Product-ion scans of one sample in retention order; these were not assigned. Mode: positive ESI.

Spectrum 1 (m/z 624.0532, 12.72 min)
290.936 1
331.962 2
351.970 1
393.982 4
413.990 2
415.984 2
456.000 3
476.006 2
478.003 5
540.022 12
541.024 1
558.033 4
622.048 100
624.053 2

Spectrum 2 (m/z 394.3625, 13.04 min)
77.982 1
90.053 1
100.956 1
106.068 1
132.110 1
134.102 12
135.105 2
149.030 1
170.105 1
170.161 1
205.166 1
291.122 1
317.313 1
318.096 1
322.268 3
323.273 5
324.272 1
349.258 1
355.237 1
391.071 1
394.363 100

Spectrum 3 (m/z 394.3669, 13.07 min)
134.103 16
135.106 2
282.234 1
322.268 3
323.274 4
324.279 1
394.366 100

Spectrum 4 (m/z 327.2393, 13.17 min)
128.970 7
131.976 10
160.968 6
161.008 6
163.052 7
163.113 6
165.043 7
165.126 6
186.229 14
194.157 6
197.878 6
203.116 6
215.901 8
217.892 8
220.877 8
222.870 10
228.901 6
233.908 12
234.891 6
235.902 13
238.885 10
243.887 11
259.175 6
261.899 7
269.165 6
325.187 7
325.222 21
327.239 100

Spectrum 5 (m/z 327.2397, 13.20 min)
100.961 6
114.993 6
116.975 5
131.003 5
145.047 6
174.987 7
186.231 7
202.874 8
203.896 5
211.236 5
215.063 5
220.918 7
221.143 6
232.868 7
233.908 14
234.908 5
235.902 10
238.886 5
243.895 12
245.899 5
251.136 5
261.904 11
263.906 7
281.163 5
325.154 5
325.223 16
325.276 6
327.239 100

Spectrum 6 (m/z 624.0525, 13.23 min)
269.944 1
289.951 2
290.937 1
291.947 2
331.963 2
351.971 2
353.970 1
393.982 2
413.991 2
415.989 2
456.002 2
476.009 3
478.003 6
478.997 1
540.023 14
541.026 2
558.033 4
622.049 100
624.054 2

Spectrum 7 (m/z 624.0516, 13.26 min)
125.995 1
289.952 1
290.938 1
329.967 1
331.965 2
351.972 2
353.967 1
373.976 1
393.984 3
413.994 2
415.983 4
456.002 3
457.995 1
476.008 4
478.002 5
540.022 12
541.025 3
558.034 4
622.050 100
624.053 2

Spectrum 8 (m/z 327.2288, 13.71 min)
100.957 7
114.100 6
118.965 6
119.092 7
133.106 8
154.816 8
158.960 10
186.223 24
191.072 6
202.866 12
203.994 6
205.975 6
210.886 9
212.881 6
215.891 21
217.885 9
220.868 11
233.870 7
233.902 16
235.887 9
238.099 8
240.873 12
243.883 20
256.256 12
263.889 12
282.892 7
325.208 18
327.228 100

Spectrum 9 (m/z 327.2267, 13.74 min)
105.074 9
115.963 10
117.958 14
118.972 8
133.974 7
141.977 7
158.978 9
186.128 8
192.872 12
194.860 8
201.108 7
210.884 12
213.876 10
215.888 13
221.886 7
233.900 22
235.894 13
238.880 9
240.875 8
243.882 17
244.875 8
256.102 8
256.887 9
257.145 8
261.893 16
279.907 9
325.212 15
327.227 100

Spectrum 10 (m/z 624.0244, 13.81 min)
125.991 1
186.956 1
190.979 1
248.978 2
268.995 2
269.933 2
331.946 2
350.942 1
351.952 4
353.941 1
371.960 1
373.958 2
393.961 3
413.968 3
414.958 1
415.965 5
416.960 2
455.979 3
475.986 5
477.980 6
495.987 1
519.992 1
539.996 13
540.999 3
558.008 6
621.639 1
622.018 100
624.020 2

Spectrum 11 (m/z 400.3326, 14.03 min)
115.957 10
126.083 13
131.969 18
137.071 9
147.021 10
154.991 15
169.020 10
178.970 9
185.000 9
191.098 10
193.114 10
228.181 9
232.768 10
257.099 12
269.030 10
284.241 14
313.927 9
333.153 9
335.166 12
338.980 9
346.253 11
354.970 11
357.186 9
360.168 9
374.257 9
392.804 10
398.350 10
400.335 100

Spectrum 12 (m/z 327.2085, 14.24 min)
115.955 20
186.207 8
192.864 12
194.860 11
196.852 8
196.877 8
204.843 11
207.108 9
210.871 15
212.865 10
215.879 17
219.867 9
219.894 8
220.852 20
228.880 13
230.862 13
232.849 10
233.887 10
235.881 11
238.866 11
240.859 11
245.011 8
245.867 13
251.897 10
256.872 9
261.873 8
325.192 15
327.209 100

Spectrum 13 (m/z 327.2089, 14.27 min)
98.952 11
115.961 9
117.954 10
154.930 10
156.968 10
184.969 10
186.209 16
192.860 20
211.870 9
212.999 10
213.106 9
215.875 12
217.875 17
218.874 11
223.850 10
228.880 14
230.848 9
233.888 27
234.887 11
235.884 28
238.863 20
243.862 10
256.880 9
263.875 9
281.210 9
309.723 10
325.188 13
327.210 100

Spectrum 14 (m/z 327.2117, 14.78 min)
142.996 8
174.854 8
192.865 28
194.865 9
202.848 9
203.873 9
210.205 8
210.872 16
212.868 17
215.878 21
216.879 10
217.050 8
220.851 8
228.882 10
230.849 13
233.887 12
235.883 15
238.869 15
243.871 11
245.868 12
248.902 8
251.893 15
256.246 8
261.884 16
262.881 8
263.877 16
325.194 9
327.211 100

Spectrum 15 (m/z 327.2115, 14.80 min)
56.961 8
79.104 9
98.957 12
115.958 12
116.965 14
117.956 12
178.041 8
187.216 8
204.845 8
210.877 11
214.885 9
215.879 16
217.874 21
218.887 8
220.856 25
222.853 12
226.052 8
230.847 8
233.886 26
234.945 8
235.884 25
238.863 24
240.870 13
243.872 18
261.880 20
319.677 9
325.199 24
327.211 100

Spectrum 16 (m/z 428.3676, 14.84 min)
121.093 9
145.093 7
151.072 8
163.101 6
165.081 7
166.092 6
174.015 8
174.992 6
175.092 6
176.080 7
186.015 9
221.049 7
229.025 7
232.170 7
253.064 8
304.080 6
321.294 8
324.022 9
340.111 7
341.141 9
343.199 8
362.199 6
376.864 7
381.256 10
385.210 9
405.327 8
412.345 8
428.368 100

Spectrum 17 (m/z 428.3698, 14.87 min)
115.960 7
116.969 7
135.113 7
140.991 7
151.009 13
153.012 6
176.975 8
181.090 7
182.046 7
185.001 7
190.891 6
201.131 7
212.041 7
233.065 7
254.150 7
265.080 8
277.097 7
287.166 8
299.155 8
312.099 8
337.196 7
343.205 6
344.211 6
347.134 8
368.767 8
404.412 8
426.278 6
428.368 100

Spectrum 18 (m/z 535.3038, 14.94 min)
113.130 16
184.964 16
199.061 13
207.020 13
215.096 13
217.831 14
262.852 13
280.852 13
288.154 13
291.148 12
292.992 14
293.200 12
303.094 19
306.993 15
307.801 13
318.778 49
322.159 15
325.203 14
353.796 12
381.848 13
397.783 18
408.770 19
409.163 18
425.851 13
428.127 14
471.787 18
489.790 19
535.307 100

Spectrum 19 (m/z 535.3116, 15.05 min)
156.084 13
158.956 12
161.985 13
162.012 13
184.882 11
229.073 13
242.789 12
243.080 12
290.802 13
291.813 15
316.788 17
317.796 13
318.783 26
325.220 12
337.792 13
363.786 19
379.790 14
401.126 12
408.783 31
408.850 12
409.176 12
427.791 13
428.802 13
453.772 12
471.790 19
489.757 15
533.275 13
535.309 100

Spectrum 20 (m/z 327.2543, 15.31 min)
109.111 10
116.981 19
117.967 18
136.141 11
180.166 10
192.891 12
194.881 9
202.882 14
210.900 22
215.904 33
217.902 27
218.900 10
219.905 17
220.888 15
230.890 14
230.910 16
232.878 17
233.917 23
235.913 24
238.898 16
243.906 17
253.174 10
255.938 11
263.908 14
264.915 13
280.933 9
325.240 35
327.254 100

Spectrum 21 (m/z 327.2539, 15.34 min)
113.890 7
115.973 19
117.968 9
160.909 6
192.888 17
194.883 16
200.167 6
201.861 6
210.897 9
212.895 10
215.903 18
220.884 9
221.922 8
222.881 9
228.913 11
232.883 9
233.919 22
235.914 7
238.895 10
243.903 26
245.899 8
251.937 6
258.918 7
261.915 14
262.919 6
264.918 6
325.242 11
327.255 100

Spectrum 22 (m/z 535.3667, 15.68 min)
130.005 11
163.010 11
170.980 11
175.164 11
183.079 11
199.075 13
201.066 11
201.896 10
212.050 11
237.053 11
262.807 11
281.887 10
289.835 13
290.817 11
294.231 15
296.839 10
301.242 12
318.822 14
321.863 13
333.220 12
377.205 12
408.828 25
415.847 14
416.857 11
426.827 10
453.833 10
532.440 11
535.366 100

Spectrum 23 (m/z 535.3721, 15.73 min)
174.897 9
190.987 8
218.221 8
245.275 9
260.975 8
261.126 7
273.820 13
278.893 9
280.972 7
285.710 8
288.114 7
289.861 9
318.822 7
335.829 8
336.823 8
337.824 8
363.818 16
371.304 9
381.829 13
397.824 8
408.816 8
411.241 7
420.304 10
426.847 12
453.818 8
489.352 8
489.831 8
535.369 100

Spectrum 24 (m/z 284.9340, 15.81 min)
70.081 13
115.973 48
116.981 18
118.981 17
174.876 19
192.889 100
193.890 14
194.887 32
202.889 38
204.875 21
208.915 12
210.902 98
211.900 16
212.899 23
213.899 13
215.908 60
217.906 17
220.887 23
222.887 22
228.914 38
230.891 39
231.895 12
233.919 39
238.899 51
253.920 14
256.914 22
258.900 12
261.917 13

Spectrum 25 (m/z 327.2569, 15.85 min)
98.971 17
115.973 14
118.975 21
162.072 11
181.003 10
186.236 12
192.889 13
202.884 20
210.902 12
214.900 11
215.906 43
217.900 23
220.888 33
222.880 14
223.880 16
233.918 41
234.917 15
235.915 20
238.898 44
240.894 12
243.904 30
245.900 19
251.928 10
261.917 19
279.927 14
323.035 9
325.235 18
327.259 100

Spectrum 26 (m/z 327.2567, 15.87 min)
114.839 9
115.973 9
117.078 8
118.981 9
147.092 8
158.972 11
174.117 8
192.891 8
204.884 14
210.900 22
212.899 9
215.910 18
216.907 8
217.907 10
220.889 15
223.131 8
228.905 8
231.915 8
233.918 34
234.880 8
238.901 10
240.894 12
243.904 19
244.932 8
256.913 13
261.917 17
325.241 22
327.257 100

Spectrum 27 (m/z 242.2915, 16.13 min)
77.102 9
100.115 22
115.977 8
125.016 14
129.076 12
130.164 11
133.981 16
136.086 10
139.096 9
142.163 100
143.164 9
168.057 13
177.015 9
184.093 9
184.210 33
185.211 8
186.227 45
187.226 9
211.111 14
215.148 9
220.888 7
226.184 11
238.890 8
242.291 76

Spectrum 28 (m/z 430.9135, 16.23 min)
90.976 6
154.043 5
158.964 100
159.967 6
161.041 7
162.018 6
165.112 6
167.987 6
171.021 8
172.125 7
176.980 5
179.145 6
184.889 11
199.062 6
202.909 7
215.138 6
226.951 35
243.175 8
252.870 6
271.165 5
277.225 5
283.023 7
283.264 7
294.941 10
303.987 6
351.090 5
363.185 8
429.396 7

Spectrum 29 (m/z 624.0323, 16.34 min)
248.980 1
289.944 1
291.938 2
309.952 1
331.952 2
351.962 2
393.967 4
413.976 2
415.971 3
455.985 3
475.994 3
477.988 5
540.006 13
541.005 2
558.014 4
559.020 1
622.029 100
624.030 3

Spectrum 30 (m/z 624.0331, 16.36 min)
269.937 1
291.940 1
351.957 2
393.970 4
395.967 1
413.978 2
415.970 3
455.988 3
457.980 1
475.992 3
477.988 6
540.006 13
541.006 2
558.013 5
622.029 100
624.032 2

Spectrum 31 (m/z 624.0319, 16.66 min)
331.953 2
351.959 1
393.968 2
413.974 1
415.971 2
455.986 2
475.993 2
477.988 5
540.004 11
541.008 1
558.015 4
622.029 100
624.031 2

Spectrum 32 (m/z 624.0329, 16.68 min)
289.943 1
331.953 2
351.960 1
393.968 3
413.975 2
415.972 2
455.985 2
475.992 3
477.987 5
540.005 12
541.006 2
558.016 4
622.029 100
624.032 2

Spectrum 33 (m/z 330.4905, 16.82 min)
91.059 16
128.952 14
130.962 12
155.903 12
156.888 18
164.874 12
165.882 15
172.861 75
175.906 13
180.915 18
190.872 100
191.876 29
200.868 21
201.862 14
202.869 27
203.871 18
204.926 12
208.882 54
218.866 23
226.862 12
226.892 65
232.917 13
236.876 32
246.861 44
254.890 18
255.896 12
269.195 12
282.882 23

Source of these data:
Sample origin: Homo sapiens
MS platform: maXis
Preparation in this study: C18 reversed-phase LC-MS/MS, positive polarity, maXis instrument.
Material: stool
Clinical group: inflammatory bowel disease
Method: C18 LC-MS/MS, positive mode, maXis
Dataset: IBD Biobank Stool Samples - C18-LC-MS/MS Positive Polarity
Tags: Human, IBD, Stool
MassIVE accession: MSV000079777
